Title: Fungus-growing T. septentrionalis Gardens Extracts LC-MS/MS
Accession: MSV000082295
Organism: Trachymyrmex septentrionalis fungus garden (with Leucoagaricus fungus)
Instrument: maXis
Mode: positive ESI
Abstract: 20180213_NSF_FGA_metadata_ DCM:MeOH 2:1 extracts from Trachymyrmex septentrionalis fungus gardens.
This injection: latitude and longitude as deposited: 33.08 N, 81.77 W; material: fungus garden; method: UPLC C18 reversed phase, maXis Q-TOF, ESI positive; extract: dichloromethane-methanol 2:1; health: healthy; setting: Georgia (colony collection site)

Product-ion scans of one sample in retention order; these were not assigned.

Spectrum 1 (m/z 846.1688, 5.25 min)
strong (>30%): 644.0085
medium (5-30%): 794.9810 645.0170 225.1479
weak (<5%): 750.0186 646.0173 428.1753 229.0443 199.1147 168.8602

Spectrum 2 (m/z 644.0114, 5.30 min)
strong (>30%): 644.0024 602.0195
medium (5-30%): 603.0402 510.1005 454.0961 414.3270 362.9612 300.9940 259.9954 192.8971

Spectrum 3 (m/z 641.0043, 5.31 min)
strong (>30%): 641.0134 603.0320 602.0197 540.0126
medium (5-30%): 623.8864 622.0300 613.3426 562.3159 393.9842 257.1967

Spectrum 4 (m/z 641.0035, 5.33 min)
strong (>30%): 602.0202
medium (5-30%): 600.0009 518.0186 479.9731 388.8765 312.1297 305.1573 261.1284 181.1566 111.0816

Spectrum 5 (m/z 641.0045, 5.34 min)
strong (>30%): 602.0239
medium (5-30%): 581.9838 540.0032 526.9905 415.1353 282.1799 278.0390 277.7883 214.0019 167.1057

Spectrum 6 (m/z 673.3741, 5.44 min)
strong (>30%): 437.1934 283.1493 207.0994 177.0874
medium (5-30%): 603.0335 445.9502 399.0125 347.0437 250.9421 240.1663

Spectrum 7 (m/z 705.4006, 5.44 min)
strong (>30%): 283.1482 207.0974 177.0867
medium (5-30%): 643.9988 359.2014 284.1510 208.0946
weak (<5%): 285.1335 253.1356 178.0882

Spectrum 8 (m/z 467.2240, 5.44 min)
strong (>30%): 467.2275
medium (5-30%): 447.0727 425.1512 323.1279 226.0372 224.1686 139.0144 113.9740
weak (<5%): 433.3018

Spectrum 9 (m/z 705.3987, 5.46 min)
strong (>30%): 283.1522 207.0995 177.0880
medium (5-30%): 622.0507 329.1956 284.1569 253.1393 211.1439 208.1010 178.0927

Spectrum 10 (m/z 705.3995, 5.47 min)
strong (>30%): 283.1490 207.0972 177.0862
medium (5-30%): 645.0191 644.0038 311.1348 284.1504 253.1511 208.0987 178.0853

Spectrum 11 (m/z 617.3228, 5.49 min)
strong (>30%): 540.0137 539.9813 477.9852 475.9901 455.9835 415.9630 393.9987 353.9538 331.9574 157.0968

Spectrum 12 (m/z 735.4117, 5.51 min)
strong (>30%): 283.1502 208.1046 207.0988
medium (5-30%): 662.9719 630.9686 395.0264 359.2076 301.1662 284.1486 177.0881

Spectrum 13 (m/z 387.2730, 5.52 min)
strong (>30%): 387.2753
medium (5-30%): 343.1664 316.1254 314.2322 306.7680 204.9679 184.8403 177.0975 172.9962 143.0925

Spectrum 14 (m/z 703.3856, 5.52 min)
strong (>30%): 644.0077 207.0937
medium (5-30%): 602.0153 522.1530 283.1489 275.9169 213.1327 206.1133 184.0614 177.0849

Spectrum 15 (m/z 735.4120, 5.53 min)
strong (>30%): 283.1510 207.0986
medium (5-30%): 695.9601 611.0175 610.9134 300.0870 284.1493 208.0914 178.0706 177.0814

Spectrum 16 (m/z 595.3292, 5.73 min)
strong (>30%): 353.1570 335.1533 317.1435
medium (5-30%): 561.2053 539.2610 337.1551 336.1605 323.1584 318.1505 279.0787

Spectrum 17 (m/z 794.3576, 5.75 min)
strong (>30%): 794.3533 674.3148
medium (5-30%): 735.3464 734.3436 734.3123 711.9273 614.2701 549.1161 292.2043 203.0801

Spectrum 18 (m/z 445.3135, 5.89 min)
strong (>30%): 445.3166
medium (5-30%): 346.1833 315.2299 306.1770 194.8731 175.0661 173.0933 151.1066 131.0311 117.0692

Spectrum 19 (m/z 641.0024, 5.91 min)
strong (>30%): 623.2725 602.0225 501.2519 455.9758 397.9436 241.1407 204.1395
medium (5-30%): 532.3386 501.7388 311.9434

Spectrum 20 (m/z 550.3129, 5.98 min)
strong (>30%): 337.2713 116.0697
medium (5-30%): 493.9918 456.7024 378.3010 338.2797 193.1133 137.1282 133.1040 117.0662

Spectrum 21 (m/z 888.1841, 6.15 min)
strong (>30%): 644.0142 267.1543
medium (5-30%): 645.0183 611.0815 547.1208 493.1674 357.2784 334.9206 268.1616 155.0811

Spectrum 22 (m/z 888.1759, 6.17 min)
strong (>30%): 644.0264 267.1519
medium (5-30%): 870.6064 670.2566 544.3291 489.1711 485.2776 444.6857 368.1649 267.1111

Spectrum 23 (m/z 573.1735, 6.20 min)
strong (>30%): 573.1755
medium (5-30%): 528.3780 513.0248 454.1394 401.0642 362.1804 244.1350 243.0166 224.0155 136.0795

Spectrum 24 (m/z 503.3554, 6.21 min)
strong (>30%): 503.3551
medium (5-30%): 416.1666 309.1886 273.9772 257.1108 220.9766 203.9676 131.0864 126.9694 100.9911

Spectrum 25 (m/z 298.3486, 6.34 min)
strong (>30%): 186.2217 158.1882
medium (5-30%): 252.8874 237.1254 195.1434 187.2254 186.1974 159.1975 156.1677 140.9166

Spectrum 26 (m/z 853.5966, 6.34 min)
strong (>30%): 772.0569 686.3853 649.0211 527.1138 481.1285 463.2358 437.2946 323.1695 314.2703 283.0168

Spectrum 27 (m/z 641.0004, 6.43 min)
strong (>30%): 640.9942 639.3848 602.0246
medium (5-30%): 604.0909 601.1992 482.7941 480.1673 343.1671 309.1272 165.1041

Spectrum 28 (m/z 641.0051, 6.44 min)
strong (>30%): 602.0396 544.2072 464.2099 391.1609 365.2331 309.1069 279.1087 254.8456 175.1083 152.0667

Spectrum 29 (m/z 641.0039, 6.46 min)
strong (>30%): 603.5264 602.0068 600.2249 581.3008 470.2112 328.9829 283.1510 241.1361 178.1127 95.0838

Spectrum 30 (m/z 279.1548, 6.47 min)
strong (>30%): 149.0221
medium (5-30%): 265.0130 241.1129 224.1315 183.0356
weak (<5%): 266.0195 185.0388 170.1089

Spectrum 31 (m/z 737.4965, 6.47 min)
strong (>30%): 599.4919 380.2422
medium (5-30%): 570.9913 434.2047 413.2787 381.2419 380.3761 380.1825 310.9618 263.2417

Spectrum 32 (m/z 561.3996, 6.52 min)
strong (>30%): 561.3934
medium (5-30%): 431.0080 427.2179 385.1791 375.1090 283.0214 246.1081 181.1026 163.0713 116.0543

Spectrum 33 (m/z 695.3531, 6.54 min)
strong (>30%): 695.3484
medium (5-30%): 139.0791
weak (<5%): 613.1599 602.0314 445.0111 431.2920 369.2328 321.1534 241.1421 130.9718

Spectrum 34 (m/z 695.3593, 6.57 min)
strong (>30%): 693.4194 642.6259 639.4390 471.2616 467.2337 466.2930 341.0201 261.9570 196.1684 183.1366

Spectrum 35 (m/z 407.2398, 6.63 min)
strong (>30%): 407.2368 347.2116
medium (5-30%): 295.1136 236.0950 235.0893 224.0583 213.1087 206.0518 185.1316 159.0871

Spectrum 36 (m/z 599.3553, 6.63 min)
strong (>30%): 599.3591
medium (5-30%): 498.8716 345.1975 343.1490 290.9480 283.0864 217.0509 185.1313 182.9893 135.0748

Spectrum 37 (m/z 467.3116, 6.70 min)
strong (>30%): 467.3113
medium (5-30%): 393.2079 385.1672 357.1727 339.1707 278.1866 242.0464 167.1393 159.1119 153.0932

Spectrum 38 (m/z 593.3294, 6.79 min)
strong (>30%): 593.3264
medium (5-30%): 575.4062 418.1555 373.0412 359.7608 333.2676 326.2236 324.2079 283.2679 188.8586

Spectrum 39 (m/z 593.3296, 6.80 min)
strong (>30%): 593.3286
medium (5-30%): 473.2856 433.0881 341.1256 335.1360 249.1289 164.0792 157.0596 124.1121 98.9695

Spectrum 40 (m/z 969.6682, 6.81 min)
strong (>30%): 969.6713
medium (5-30%): 852.8883 840.4744 745.3882 622.0200 479.2533 283.2663 278.9734 207.1056 183.1561

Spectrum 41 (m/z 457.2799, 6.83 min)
strong (>30%): 295.1700 277.1658 165.0360 135.0794 133.0625
medium (5-30%): 278.1642 167.0494 151.0730 134.0725 105.0709

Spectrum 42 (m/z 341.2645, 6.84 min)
strong (>30%): 341.2618 191.1407
medium (5-30%): 327.2085 325.2111 291.1671 256.2581 244.8430 202.1164 193.1569 192.1487

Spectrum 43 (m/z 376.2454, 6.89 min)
strong (>30%): 376.2413
medium (5-30%): 316.2257 265.1181 264.1205 237.1634 204.0963 204.0716 182.1140 143.0817 136.1112

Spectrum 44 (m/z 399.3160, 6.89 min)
strong (>30%): 397.2114 395.9756 343.1163 277.9662 274.9345 247.9321 165.0875 140.0047 126.9696 115.9572

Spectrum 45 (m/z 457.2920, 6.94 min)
strong (>30%): 457.2922
medium (5-30%): 439.3438 334.0654 326.6859 229.0725 215.1448 207.0959 179.1097 171.1029 166.1203

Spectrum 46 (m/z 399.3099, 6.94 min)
strong (>30%): 399.3045
medium (5-30%): 375.1547 357.1561 332.9445 321.0941 181.0198 159.0903 159.0102 124.9984 117.9552

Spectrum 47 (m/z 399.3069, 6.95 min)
strong (>30%): 399.3078
medium (5-30%): 359.1904 325.2015 137.1358 133.9639 115.9587
weak (<5%): 355.9336 341.1770 245.0676 161.0589

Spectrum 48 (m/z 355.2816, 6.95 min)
strong (>30%): 355.2794
medium (5-30%): 294.9271 283.1639 184.0705 181.1065 149.0926 139.0760 137.1098 110.1054 108.0524

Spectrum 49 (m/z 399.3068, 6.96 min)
strong (>30%): 399.3079
medium (5-30%): 374.9521 220.1703 203.9722 186.1366 173.0275 156.9951 129.0660 121.0252 115.9624

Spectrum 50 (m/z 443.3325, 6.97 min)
strong (>30%): 443.3294
medium (5-30%): 385.3058 301.1809 173.0981 162.1230 107.0431
weak (<5%): 159.1127

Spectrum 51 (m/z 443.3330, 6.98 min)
strong (>30%): 443.3316
medium (5-30%): 361.2799 341.1810 226.1443 165.0891 163.0696 162.1331 145.0785 143.0887 135.1132

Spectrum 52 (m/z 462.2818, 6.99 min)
strong (>30%): 462.2852
medium (5-30%): 403.2656 402.2799 290.1405 209.1163 190.1242 182.1233 161.0711 137.1256 133.0979

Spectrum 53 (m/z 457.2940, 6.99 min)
strong (>30%): 457.2905
medium (5-30%): 455.2120 399.1376 315.1690 282.1883 244.0404 226.1429 184.0466 156.0616 140.0836

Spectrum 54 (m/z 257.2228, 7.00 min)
strong (>30%): 133.0988
medium (5-30%): 255.1587 185.1323 175.1411 167.0710 153.9068 147.1111 121.0279 116.0489 105.0676

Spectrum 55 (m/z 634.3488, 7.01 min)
strong (>30%): 634.3500 574.3447 320.1823 214.1535
medium (5-30%): 514.3027 378.2259 303.1727 260.1654 216.1296 206.0889

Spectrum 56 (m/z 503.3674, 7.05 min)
strong (>30%): 461.2020 189.1104 171.1003 157.1192 149.0934 134.1044 133.0990 117.0913 111.0839 109.0654

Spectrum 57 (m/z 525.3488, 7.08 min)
strong (>30%): 525.3516
medium (5-30%): 389.2027 375.1782 368.7440 356.8930 294.1723 117.0912
weak (<5%): 522.3181 522.1835 234.1458

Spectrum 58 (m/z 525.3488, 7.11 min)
strong (>30%): 525.3478
medium (5-30%): 523.3309 522.8272 522.2808 505.3445 481.3417 252.1523 225.1148 190.1237 164.9219

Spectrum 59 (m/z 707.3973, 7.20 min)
strong (>30%): 707.3972
medium (5-30%): 561.4901 560.3306 453.2263 337.2018 314.9794 267.0811 245.0946 184.0711 140.1133

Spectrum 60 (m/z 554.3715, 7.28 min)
strong (>30%): 554.3707
medium (5-30%): 497.2888 389.2425
weak (<5%): 523.3490 477.2133 447.3098 340.3199 313.1982 118.0961 115.0731

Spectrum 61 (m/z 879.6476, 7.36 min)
strong (>30%): 451.3156
medium (5-30%): 452.3237 283.0159
weak (<5%): 599.5283 507.9061 453.3255 447.2891 414.9594 286.9963 263.2389

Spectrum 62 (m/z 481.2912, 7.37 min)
strong (>30%): 481.2850 355.2246
medium (5-30%): 425.2724 356.2247 282.0363 212.0567 208.1279 179.9664 176.1384 133.0992

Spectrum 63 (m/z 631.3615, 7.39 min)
strong (>30%): 631.3641
medium (5-30%): 613.4331 400.2915 400.1647 327.0829 266.1589 227.1075 218.8949 147.1155 127.0418

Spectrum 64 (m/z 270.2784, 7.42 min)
strong (>30%): 270.2758
medium (5-30%): 268.2602 268.1450 253.2019 211.1552 171.1162 166.0755 156.0909 132.0510 102.0892

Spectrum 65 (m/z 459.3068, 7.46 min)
strong (>30%): 459.3061
medium (5-30%): 337.2078 245.1396 191.1397
weak (<5%): 457.3440 446.1109 331.1580 217.1577 211.1568 191.1066

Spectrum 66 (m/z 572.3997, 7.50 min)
strong (>30%): 563.3679 505.3213 448.2908 447.2919 389.2442 331.2072 117.0906
medium (5-30%): 445.2820 313.1837 255.1574

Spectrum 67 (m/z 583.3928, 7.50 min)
strong (>30%): 583.3923
medium (5-30%): 389.2596 117.0901
weak (<5%): 505.3371 447.2929 389.1726 331.2061 291.2170 233.1720 146.0422

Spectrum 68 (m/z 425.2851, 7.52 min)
strong (>30%): 425.2900
medium (5-30%): 397.2213 197.1299 189.0932 183.0966 181.1025 155.0845 133.0973 131.0817 95.0849

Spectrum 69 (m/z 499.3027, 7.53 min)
strong (>30%): 499.2999
medium (5-30%): 236.1326 181.1201 165.0845
weak (<5%): 253.1793 197.0626 177.1605 167.9906 159.1196 126.0894

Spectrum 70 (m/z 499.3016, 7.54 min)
strong (>30%): 499.3009 165.0891
medium (5-30%): 497.3228 415.2264 236.1312 181.1213 181.0584 176.1086 137.0075 111.0704

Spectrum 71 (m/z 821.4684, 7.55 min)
strong (>30%): 821.4736 222.0125
medium (5-30%): 624.2739 622.4905 595.2794 476.2716 409.2831 313.2801 279.1628 186.0729

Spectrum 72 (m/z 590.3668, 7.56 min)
strong (>30%): 590.3614
medium (5-30%): 530.3607 530.3240 478.2281 418.2120 335.1451 322.1578 262.1403 234.1500 189.1176

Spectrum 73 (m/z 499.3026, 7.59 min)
strong (>30%): 499.3056
medium (5-30%): 310.2037 254.1399 234.1083 216.0830 208.1321 199.0786 198.0738 190.1292 109.0980

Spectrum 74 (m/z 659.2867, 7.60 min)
strong (>30%): 659.2874
medium (5-30%): 656.9209 539.3553 525.4866 504.3587 348.9887 307.1738 267.1310 259.1618 186.9041

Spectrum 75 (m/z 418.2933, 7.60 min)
strong (>30%): 416.2894 376.2351 317.0775 306.1654 282.1313 271.1515 187.0404 162.9748 155.0715 145.0985

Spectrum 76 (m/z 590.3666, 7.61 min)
strong (>30%): 590.3657 418.2193
medium (5-30%): 531.3471 530.3372 478.2312 359.1969 280.1599 262.1439 244.1358 216.1340

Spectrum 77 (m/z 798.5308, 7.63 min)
strong (>30%): 600.5079 599.5053
medium (5-30%): 751.9333 614.2835 601.5139 265.2471 222.0109 221.1882 184.0692 181.0578

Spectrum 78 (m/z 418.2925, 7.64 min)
strong (>30%): 418.2917 306.1625
medium (5-30%): 359.2095 304.1435 263.0801 252.1253 234.1102 163.1470 150.0896 141.9554

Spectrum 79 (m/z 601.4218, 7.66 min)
strong (>30%): 563.3738 506.3315 505.3332 448.3006 447.2984 409.2607 389.2464 314.2141 233.1698 117.0933

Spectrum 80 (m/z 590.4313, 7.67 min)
strong (>30%): 531.3708 530.3478 470.3305 418.2214 280.1548 244.1230 157.1200
medium (5-30%): 217.0573 175.1317 99.0820

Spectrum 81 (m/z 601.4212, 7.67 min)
strong (>30%): 563.3663 543.3770 447.2952 389.2575 371.2434 331.2100 239.0912 175.1282 157.1202 117.0897

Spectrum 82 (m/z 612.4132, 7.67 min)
strong (>30%): 612.4160
medium (5-30%): 447.2899
weak (<5%): 609.3865 563.3760 487.3313 454.3563 369.2265 233.1722 215.1395 175.1330

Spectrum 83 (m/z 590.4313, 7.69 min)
strong (>30%): 588.4218 587.4147 530.3502 478.2489 280.1497 262.1293 193.1463 175.1323 117.0891 115.0720

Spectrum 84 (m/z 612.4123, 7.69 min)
strong (>30%): 612.4140
medium (5-30%): 447.2801
weak (<5%): 505.3433 457.0825 389.2501 373.1718 283.2598 175.1284 157.1035 117.0899

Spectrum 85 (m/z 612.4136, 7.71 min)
strong (>30%): 612.4103
weak (<5%): 610.2454 505.3370 480.3942 447.2822 390.2643 294.1328 235.1308 117.0919 107.0697

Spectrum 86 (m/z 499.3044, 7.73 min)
strong (>30%): 499.3017
medium (5-30%): 335.2148
weak (<5%): 419.3290 356.2261 349.2359 336.2204 335.3655 294.3209 236.1281 167.9939

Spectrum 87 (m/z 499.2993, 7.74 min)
strong (>30%): 499.3003
medium (5-30%): 335.2232
weak (<5%): 442.2881 388.2320 368.1603 300.2133 270.1278 167.9882 152.9940 99.0439

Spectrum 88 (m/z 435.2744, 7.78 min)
strong (>30%): 435.2711
medium (5-30%): 337.1826 324.1525 323.1390 323.1242 277.0628 180.9942 176.9998
weak (<5%): 124.0833

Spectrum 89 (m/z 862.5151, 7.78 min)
strong (>30%): 804.5464 745.4789 623.4937 621.4714 599.5014 146.9793
medium (5-30%): 806.5627 805.5432 600.5124 463.2796

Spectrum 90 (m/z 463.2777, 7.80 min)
strong (>30%): 463.2757 355.2190
medium (5-30%): 356.2249
weak (<5%): 461.3174 373.2220 358.2274 357.2271 313.7984 181.1506 131.0457

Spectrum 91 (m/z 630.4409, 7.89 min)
strong (>30%): 564.3776 505.3328 447.2930 389.2526 117.0891
medium (5-30%): 621.4268 563.3766 506.3424 313.1993 233.1726

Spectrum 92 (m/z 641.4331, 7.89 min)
strong (>30%): 641.4301
weak (<5%): 578.4030 505.3183 503.3161 387.2225 332.2906 308.1508 165.1108 157.0891 133.0834

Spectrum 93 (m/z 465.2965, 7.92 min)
strong (>30%): 465.2984 357.2420
medium (5-30%): 463.2768 358.2466 296.1510 250.1417 191.1210 191.0998 163.1096
weak (<5%): 190.1227

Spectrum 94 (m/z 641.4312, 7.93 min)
strong (>30%): 641.4316
medium (5-30%): 563.3561 416.1280 350.2614 322.1700 309.0305 255.1160 246.1168 186.1208 117.0849

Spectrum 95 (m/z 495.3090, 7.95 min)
strong (>30%): 495.3033 355.2272
medium (5-30%): 356.2288 284.2778 264.1311 195.0609 185.0674 121.0159
weak (<5%): 435.3224 225.0655

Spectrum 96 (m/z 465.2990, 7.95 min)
strong (>30%): 465.2960 357.2330 250.1382 191.1022
medium (5-30%): 463.2823 352.2120 278.1311 232.1282 190.1157 107.0880

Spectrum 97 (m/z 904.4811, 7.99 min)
strong (>30%): 904.4759 305.9794
medium (5-30%): 902.5259 524.2527 483.2468 373.2414 306.9820 281.0182 177.1108 173.1644

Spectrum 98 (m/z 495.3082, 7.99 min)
strong (>30%): 495.3022 355.2277
medium (5-30%): 422.2824 370.1839 356.2189 356.1959 335.1950 230.0969 177.1606 163.0741

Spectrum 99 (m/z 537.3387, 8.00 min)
strong (>30%): 537.3394 535.3188 213.0765
medium (5-30%): 478.3210 477.3349 421.2410 254.1393 236.1259 139.0742 123.0777

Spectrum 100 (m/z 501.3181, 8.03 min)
strong (>30%): 501.3156
weak (<5%): 499.2850 453.3609 343.1932 340.2359 339.2369 295.1862 197.0739 169.0945 156.0647

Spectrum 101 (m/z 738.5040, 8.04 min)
strong (>30%): 738.4954 695.4695 601.5203 599.5037 597.4859 575.5015 164.0082 120.9634
medium (5-30%): 676.4167 598.4955

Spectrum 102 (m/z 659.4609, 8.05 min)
strong (>30%): 505.3359 447.2890 389.2590 313.2005 175.1337 117.0892
medium (5-30%): 621.4193 448.3025 331.2089 255.1604

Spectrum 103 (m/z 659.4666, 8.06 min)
strong (>30%): 621.4376 563.3683 505.3270 447.2839 389.2529 329.1965 233.1821 175.1315 117.0879
medium (5-30%): 331.2122

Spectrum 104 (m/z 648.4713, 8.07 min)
strong (>30%): 646.4235 645.4059 590.3954 568.4266 344.1611 233.1715 175.1290 157.1248
medium (5-30%): 645.4367 340.1679

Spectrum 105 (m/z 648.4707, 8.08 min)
strong (>30%): 646.4448 590.4024 568.4228 456.3038 251.1866 175.1322 157.1208 117.0886 115.0737
medium (5-30%): 349.2582

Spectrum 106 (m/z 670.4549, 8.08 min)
strong (>30%): 670.4557
medium (5-30%): 622.0236 575.4979 505.3222 447.2817
weak (<5%): 623.4112 621.4034 569.3958 448.2994 97.0255

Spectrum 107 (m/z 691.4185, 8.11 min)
strong (>30%): 691.4163
medium (5-30%): 561.3226
weak (<5%): 554.9147 551.3636 390.2037 365.1701 344.1763 164.9306 164.1034 137.1378

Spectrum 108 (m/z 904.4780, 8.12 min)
strong (>30%): 305.9771
medium (5-30%): 904.4826 902.4677 635.4415 373.2389 306.9853 303.9840 230.0689 184.0701
weak (<5%): 522.1390

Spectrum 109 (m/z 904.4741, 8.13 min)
strong (>30%): 904.4833 305.9784
medium (5-30%): 802.5424 542.3102 503.1196 307.9781 306.9813 289.9887 146.9817 104.1140

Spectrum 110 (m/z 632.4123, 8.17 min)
strong (>30%): 632.4103 572.3993
medium (5-30%): 630.3917 520.2834 516.3460 460.2812 308.1464 290.1392 244.1350 209.0811

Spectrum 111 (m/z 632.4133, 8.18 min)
strong (>30%): 632.4113
medium (5-30%): 630.3992 573.4047 572.3882 520.2877 460.2670 308.1453 294.1767 293.1721 266.1331

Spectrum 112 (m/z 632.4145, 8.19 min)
strong (>30%): 632.4119 572.3901 293.1715
medium (5-30%): 630.3929 573.4030 460.2698 433.2483 308.1472 266.1342 211.0932

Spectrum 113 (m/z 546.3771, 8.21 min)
strong (>30%): 546.3748 434.2483
medium (5-30%): 544.3596 543.4166 490.3105 489.3181 432.2259 183.0645 167.0702 165.0503

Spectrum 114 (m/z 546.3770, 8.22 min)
strong (>30%): 546.3788 544.3638 183.0650
medium (5-30%): 543.4290 437.2114 223.0987 205.0420 201.0810 165.0524 137.0576

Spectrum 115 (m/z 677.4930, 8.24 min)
strong (>30%): 675.3988 674.4620 548.3922 504.2911 425.3143 355.2254 175.1348 157.1200 117.0888 115.0756

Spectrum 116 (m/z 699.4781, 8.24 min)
strong (>30%): 699.4758 184.0706
medium (5-30%): 505.3288 389.2433 186.1275 117.0905
weak (<5%): 599.5339 599.4917 447.2935 115.0794

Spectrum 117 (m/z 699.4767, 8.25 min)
strong (>30%): 699.4791 184.0723
medium (5-30%): 696.4359 679.4594 563.3745 561.4938 449.2987 284.1551 244.1634 186.1256

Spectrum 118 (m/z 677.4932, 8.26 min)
strong (>30%): 675.4631 674.4638 115.0752
medium (5-30%): 273.2080 175.1566 175.1313 157.1291 137.1028 117.0882 108.0846
